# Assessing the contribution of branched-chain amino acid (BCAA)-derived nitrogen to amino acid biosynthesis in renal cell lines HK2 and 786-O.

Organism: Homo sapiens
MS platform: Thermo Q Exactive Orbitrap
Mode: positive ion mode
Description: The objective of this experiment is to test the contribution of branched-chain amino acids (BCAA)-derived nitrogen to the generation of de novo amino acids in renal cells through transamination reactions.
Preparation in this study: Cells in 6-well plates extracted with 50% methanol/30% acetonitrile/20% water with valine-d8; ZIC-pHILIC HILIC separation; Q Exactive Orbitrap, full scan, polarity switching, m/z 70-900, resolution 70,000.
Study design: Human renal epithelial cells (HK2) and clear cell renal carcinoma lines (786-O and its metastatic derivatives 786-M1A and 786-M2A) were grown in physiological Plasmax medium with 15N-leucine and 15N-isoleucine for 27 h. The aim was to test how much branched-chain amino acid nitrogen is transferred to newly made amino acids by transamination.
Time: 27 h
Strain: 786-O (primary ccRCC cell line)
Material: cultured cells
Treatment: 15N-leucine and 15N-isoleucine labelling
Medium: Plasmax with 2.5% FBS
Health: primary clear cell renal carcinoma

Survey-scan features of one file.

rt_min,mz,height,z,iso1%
9.00,506.087,2.9e5,-,-
9.00,141.138,2.8e5,-,-
9.00,237.910,2.5e5,-,-
9.00,257.148,2.0e5,-,-
9.00,273.017,1.5e5,-,-
9.00,432.588,1.2e5,-,-
9.00,103.086,1.2e5,-,-
9.00,172.109,1.1e5,-,-
9.00,199.179,1.1e5,-,-
9.00,584.470,1.0e5,-,-
9.02,143.048,5.8e5,-,-
9.02,105.074,5.3e5,-,-
9.02,332.184,4.0e5,-,-
9.02,648.060,1.5e5,-,-
9.02,567.009,1.4e5,-,-
9.02,143.081,1.3e5,-,-
9.02,423.181,1.3e5,-,-
9.02,204.097,1.2e5,-,-
9.02,158.096,1.2e5,-,-
9.02,196.144,1.2e5,-,-
9.02,102.074,1.0e5,-,-
9.04,359.090,4.5e5,-,-
9.04,219.189,3.4e5,-,-
9.04,212.080,1.7e5,-,-
9.04,126.036,1.7e5,-,-
9.04,232.040,1.6e5,-,-
9.04,670.042,1.5e5,-,-
9.04,244.117,1.4e5,-,-
9.04,126.060,1.1e5,-,-
9.07,288.224,4.7e5,-,-
9.07,212.105,3.8e5,-,-
9.07,126.026,2.9e5,-,-
9.07,157.133,2.7e5,-,-
9.07,127.019,1.8e5,-,-
9.07,101.115,1.7e5,-,-
9.07,421.597,1.1e5,-,-
9.09,462.145,1.2e5,-,-
9.09,234.088,1.2e5,-,-
9.09,228.268,1.1e5,-,-
9.09,261.159,1.0e5,-,-
9.11,283.164,1.1e5,-,-
9.13,88.075,7.9e5,-,-
9.13,130.159,4.9e5,-,-
9.13,164.066,2.3e5,-,-
9.13,268.168,1.9e5,-,-
9.13,111.091,1.8e5,-,-
9.13,290.206,1.3e5,-,-
9.13,180.101,1.0e5,-,-
9.15,98.984,6.4e5,-,-
9.15,294.999,2.2e5,-,-
9.15,180.044,2.1e5,-,-
9.15,212.125,1.6e5,-,-
9.15,196.063,1.2e5,-,-
9.15,202.154,1.1e5,-,-
9.17,212.086,2.3e5,-,-
9.17,220.169,1.2e5,-,-
9.17,610.973,1.2e5,-,-
9.20,86.060,8.5e5,-,-
9.20,349.116,7.9e5,-,-
9.20,169.985,7.9e5,-,-
9.20,279.158,4.9e5,-,-
9.20,161.091,3.7e5,-,-
9.20,316.981,3.6e5,-,-
9.20,343.152,1.6e5,-,-
9.20,274.211,1.5e5,-,-
9.20,237.169,1.1e5,-,-
9.22,110.071,1.1e6,-,-
9.22,209.978,2.4e5,-,-
9.22,105.953,1.7e5,-,-
9.22,88.112,1.6e5,-,-
9.24,170.117,1.8e5,-,-
9.24,122.096,1.7e5,-,-
9.24,214.154,1.7e5,-,-
9.24,117.102,1.5e5,-,-
9.24,129.127,1.4e5,-,-
9.24,226.106,1.1e5,-,-
9.26,335.093,4.2e5,-,-
9.26,103.955,3.7e5,-,-
9.26,114.055,2.8e5,-,-
9.26,117.067,2.5e5,-,-
9.26,174.991,2.4e5,-,-
9.26,350.112,2.2e5,-,-
9.26,158.081,1.9e5,-,-
9.26,146.165,1.8e5,-,-
9.26,538.161,1.4e5,-,-
9.26,112.086,1.4e5,-,-
9.26,230.095,1.4e5,-,-
9.26,234.180,1.4e5,-,-
9.28,98.984,7.3e5,-,-
9.28,128.953,5.5e5,-,-
9.28,220.181,2.6e5,-,-
9.28,328.185,1.8e5,-,-
9.28,202.180,1.7e5,-,-
9.28,101.107,1.5e5,-,-
9.30,157.169,8.5e5,-,-
9.30,90.091,2.9e5,-,-
9.30,418.051,2.5e5,-,-
9.30,123.040,2.4e5,-,-
9.30,128.070,2.2e5,-,-
9.32,298.178,7.1e5,-,-
9.32,131.081,4.6e5,-,-
9.32,416.054,3.0e5,-,-
9.39,188.175,5.6e5,-,-
9.41,496.214,6.2e5,-,-
9.45,132.102,1.4e6,-,-
9.45,264.142,5.5e5,-,-
9.47,136.047,1.3e6,-,-
9.47,416.196,1.1e6,-,-
9.47,91.058,8.6e5,-,-
9.47,412.163,6.4e5,-,-
9.49,87.078,8.2e5,-,-
9.49,115.050,6.9e5,-,-
9.51,235.024,5.7e5,-,-
9.53,673.297,7.7e5,-,-
9.53,237.022,3.6e5,-,-
9.55,622.246,9.8e5,-,-
9.55,474.176,7.9e5,-,-
9.57,258.080,1.0e6,-,-
9.57,86.094,2.2e5,-,-
9.59,283.109,1.3e6,-,-
9.59,290.133,9.7e5,-,-
9.59,98.984,7.2e5,-,-
9.59,91.988,2.9e5,-,-
9.62,261.604,9.4e5,-,-
9.64,669.264,8.0e5,-,-
9.64,553.166,5.9e5,-,-
9.64,184.180,5.6e5,-,-
9.64,514.185,5.0e5,-,-
9.66,748.279,2.5e5,-,-
9.68,258.220,1.2e6,-,-
9.68,257.992,8.8e5,-,-
9.68,408.641,7.1e5,-,-
9.68,440.059,6.9e5,-,-
9.70,139.017,1.1e6,-,-
9.70,124.998,9.1e5,-,-
9.70,98.984,7.3e5,-,-
9.70,302.073,6.5e5,-,-
9.70,214.154,5.4e5,-,-
9.72,473.167,7.3e5,-,-
9.72,258.083,7.2e5,-,-
9.72,469.196,6.6e5,-,-
9.72,102.127,5.3e5,-,-
9.72,97.991,5.1e5,-,-
9.72,105.110,4.0e5,-,-
9.74,110.027,1.2e6,-,-
9.74,258.060,6.1e5,-,-
9.74,142.159,5.9e5,-,-
9.74,221.018,4.4e5,-,-
9.74,152.642,3.9e5,-,-
9.76,106.086,3.5e5,-,-
9.76,270.147,3.3e5,-,-
9.78,177.123,5.3e5,-,-
9.78,120.065,3.9e5,-,-
9.78,385.085,3.1e5,-,-
9.78,242.222,2.5e5,-,-
9.80,152.141,1.4e6,-,-
9.80,98.984,6.0e5,-,-
9.80,195.122,3.3e5,-,-
9.82,149.117,3.1e5,-,-
9.82,333.167,2.5e5,-,-
9.82,84.063,2.1e5,-,-
9.82,411.092,2.0e5,-,-
9.82,125.090,1.5e5,-,-
9.84,157.073,6.4e5,-,-
9.84,207.158,1.8e5,-,-
9.84,165.113,1.1e5,-,-
9.87,114.127,1.2e6,-,-
9.87,172.115,8.0e5,-,-
9.87,132.095,4.3e5,-,-
9.87,172.096,2.3e5,-,-
9.87,375.197,1.4e5,-,-
9.89,191.138,6.1e5,-,-
9.89,140.010,3.5e5,-,-
9.89,309.202,2.6e5,-,-
9.89,111.055,2.6e5,-,-
9.89,380.336,2.1e5,-,-
9.89,306.245,1.9e5,-,-
9.89,198.184,1.9e5,-,-
9.89,537.164,1.9e5,-,-
9.89,239.148,1.8e5,-,-
9.89,202.921,1.7e5,-,-
9.89,257.994,1.6e5,-,-
9.89,151.032,1.5e5,-,-
9.89,145.096,1.4e5,-,-
9.91,98.984,8.4e5,-,-
9.91,95.060,2.4e5,-,-
9.91,90.091,2.3e5,-,-
9.91,123.055,2.3e5,-,-
9.91,388.226,2.1e5,-,-
9.91,335.094,1.9e5,-,-
9.91,350.325,1.8e5,-,-
9.91,166.107,1.7e5,-,-
9.91,127.086,1.6e5,-,-
9.91,335.156,1.5e5,-,-
9.93,132.065,6.3e5,-,-
9.93,277.198,1.5e5,-,-
9.95,136.075,8.0e5,-,-
9.95,350.113,4.2e5,-,-
9.95,139.050,2.3e5,-,-
9.95,236.112,1.6e5,-,-
9.97,158.080,3.4e5,-,-
9.97,132.120,3.2e5,-,-
9.97,132.054,3.1e5,-,-
9.97,130.033,3.0e5,-,-
9.97,102.074,2.0e5,-,-
9.97,142.122,1.7e5,-,-
9.99,130.043,4.2e5,-,-
9.99,175.143,3.7e5,-,-
9.99,263.073,2.4e5,-,-
9.99,232.201,1.4e5,-,-
10.01,132.072,1.1e6,-,-
10.01,147.069,9.0e5,-,-
10.01,147.057,4.1e5,-,-
10.01,275.215,3.9e5,-,-
10.01,167.644,3.6e5,-,-
10.01,106.086,3.1e5,-,-
10.01,334.280,2.5e5,-,-
10.01,336.267,2.5e5,-,-
10.01,147.026,2.2e5,-,-
10.01,405.198,2.1e5,-,-
10.01,421.122,2.0e5,-,-
10.01,492.181,2.0e5,-,-
10.01,112.086,1.9e5,-,-
10.01,286.175,1.9e5,-,-
10.01,242.157,1.9e5,-,-
10.03,130.045,5.8e5,-,-
10.03,102.055,4.6e5,-,-
10.03,482.403,3.3e5,-,-
10.03,394.351,2.9e5,-,-
10.03,392.286,1.4e5,-,-
10.03,540.445,1.4e5,-,-
10.03,512.414,1.2e5,-,-
10.06,97.991,5.3e5,-,-
10.06,185.032,5.1e5,-,-
10.06,139.122,5.0e5,-,-
10.06,359.090,3.7e5,-,-
10.06,380.145,3.2e5,-,-
10.06,125.070,2.9e5,-,-
10.06,191.163,2.7e5,-,-
10.06,115.094,1.8e5,-,-
10.06,82.052,1.8e5,-,-
10.06,138.066,1.5e5,-,-
10.06,462.145,1.5e5,-,-
10.08,148.073,1.3e6,-,-
10.08,151.047,9.5e5,-,-
10.08,191.040,9.3e5,-,-
10.08,157.133,7.0e5,-,-
10.08,448.141,5.5e5,-,-
10.08,131.047,4.8e5,-,-
10.08,419.125,3.3e5,-,-
10.08,367.163,2.8e5,-,-
10.08,427.153,2.5e5,-,-
10.08,185.147,2.2e5,-,-
10.08,213.021,2.1e5,-,-
10.08,253.014,1.8e5,-,-
10.08,141.138,1.7e5,-,-
10.10,152.031,5.9e5,-,-
10.10,358.163,5.3e5,-,-
10.10,212.084,3.4e5,-,-
10.10,166.097,1.9e5,-,-
10.10,452.393,1.7e5,-,-
10.10,219.183,1.6e5,-,-
10.12,216.066,1.2e6,-,-
10.12,147.093,6.8e5,-,-
10.12,402.126,5.9e5,1,18
10.12,130.064,5.0e5,-,-
10.12,213.159,3.6e5,-,-
10.12,147.061,3.2e5,-,-
10.12,147.085,2.1e5,-,-
10.12,244.117,2.0e5,-,-
10.12,87.055,1.4e5,-,-
10.12,264.158,1.0e5,-,-
10.14,132.101,3.2e5,-,-
10.14,134.057,1.9e5,-,-
10.16,184.144,1.3e6,-,-
10.16,213.170,8.5e5,-,-
10.16,88.075,7.4e5,-,-
10.16,147.071,5.9e5,-,-
10.16,168.136,4.7e5,-,-
10.16,288.224,4.5e5,-,-
10.16,164.066,3.5e5,-,-
10.16,132.087,3.0e5,-,-
10.16,130.060,1.7e5,-,-
10.16,171.061,1.3e5,-,-
10.18,86.060,9.5e5,-,-
10.18,147.058,5.8e5,-,-
10.18,155.042,4.8e5,-,-
10.18,117.102,2.2e5,-,-
10.18,160.107,1.8e5,-,-
10.18,408.367,1.7e5,-,-
10.18,86.096,1.7e5,-,-
10.18,123.084,1.5e5,-,-
10.18,173.128,1.4e5,-,-
10.18,556.439,1.3e5,-,-
10.18,131.055,1.3e5,-,-
10.18,317.192,1.3e5,-,-
10.18,103.086,1.2e5,-,-
10.20,235.912,1.1e6,-,-
10.20,132.061,8.4e5,-,-
10.20,276.118,8.1e5,-,-
10.20,103.955,4.0e5,-,-
10.20,237.910,2.7e5,-,-
10.20,177.024,1.6e5,-,-
10.20,170.117,1.5e5,-,-
10.20,275.257,1.2e5,-,-
10.20,129.127,1.1e5,-,-
10.20,141.091,1.1e5,-,-
10.20,137.078,1.0e5,-,-
10.22,405.208,8.2e5,-,-
10.22,251.069,3.6e5,-,-
10.22,257.148,1.9e5,-,-
10.22,245.149,1.5e5,-,-
10.22,107.070,1.5e5,-,-
10.22,225.144,1.5e5,-,-
10.22,558.181,1.4e5,-,-
10.22,166.107,1.2e5,-,-
10.22,220.177,1.2e5,-,-
10.22,250.987,1.1e5,-,-
10.24,360.149,4.0e5,-,-
10.24,611.182,1.5e5,-,-
10.24,212.128,1.5e5,-,-
10.24,336.309,1.2e5,-,-
10.24,207.158,1.1e5,-,-
10.26,162.112,7.1e5,-,-
10.26,156.138,4.3e5,-,-
10.26,190.118,2.7e5,-,-
10.26,105.953,1.6e5,-,-
10.26,142.122,1.6e5,-,-
10.26,158.173,1.4e5,-,-
10.26,125.090,1.2e5,-,-
10.26,180.159,1.2e5,-,-
10.29,365.104,1.0e6,1,18
10.29,332.184,4.4e5,-,-
10.29,151.096,3.2e5,-,-
10.29,163.053,1.9e5,-,-
10.29,416.054,1.4e5,-,-
10.29,237.195,1.4e5,-,-
10.29,274.909,1.2e5,-,-
10.29,104.074,1.1e5,-,-
10.29,143.081,1.0e5,-,-
10.31,247.212,1.2e6,1,14
10.31,128.953,9.4e5,-,-
10.31,234.917,2.4e5,-,-
10.31,239.148,1.6e5,-,-
10.31,190.049,1.5e5,-,-
10.31,193.094,1.3e5,-,-
10.31,168.945,1.3e5,-,-
10.31,202.921,1.2e5,-,-
10.31,418.051,1.2e5,-,-
10.31,180.101,1.2e5,-,-
10.31,348.027,1.1e5,-,-
10.31,210.133,1.1e5,-,-
10.31,173.091,1.0e5,-,-
10.33,280.164,1.2e5,-,-
10.33,328.186,1.1e5,-,-
10.35,87.044,1.3e6,-,-
10.35,139.017,1.1e6,-,-
10.35,105.067,4.1e5,-,-
10.35,310.234,2.4e5,-,-
10.35,128.070,2.3e5,-,-
10.35,217.178,1.6e5,-,-
10.35,262.143,1.3e5,-,-
10.35,306.253,1.2e5,-,-
10.35,145.979,1.1e5,-,-
10.35,227.102,1.1e5,-,-
10.35,243.278,1.1e5,-,-
10.35,157.097,1.1e5,-,-
10.37,118.086,1.1e6,-,-
10.37,186.159,2.0e5,-,-
10.37,246.180,1.9e5,-,-
10.37,139.050,1.6e5,-,-
10.37,217.154,1.1e5,-,-
10.37,152.106,1.0e5,-,-
10.39,491.178,3.6e5,-,-
10.39,159.149,2.2e5,-,-
10.39,247.165,1.1e5,-,-
10.41,445.163,1.3e6,-,-
10.41,576.191,1.3e6,1,20
10.41,102.091,9.3e5,-,-
10.41,258.216,7.1e5,1,20
10.41,98.984,7.1e5,-,-
10.41,220.081,4.0e5,-,-
10.41,374.035,3.1e5,-,-
10.41,367.163,2.9e5,-,-
10.41,146.165,2.6e5,-,-
10.41,313.174,2.2e5,-,-
10.41,427.152,1.9e5,-,-
10.41,160.096,1.6e5,-,-
10.41,430.070,1.5e5,-,-
10.41,261.143,1.4e5,-,-
10.41,381.269,1.3e5,-,-
10.41,198.112,1.3e5,-,-
10.41,129.612,1.1e5,-,-
10.41,116.106,1.0e5,-,-
10.43,315.157,1.1e6,1,19
10.43,261.120,4.9e5,-,-
10.43,275.102,4.0e5,-,-
10.43,137.609,3.5e5,-,-
10.43,333.167,3.3e5,-,-
10.43,160.138,3.2e5,-,-
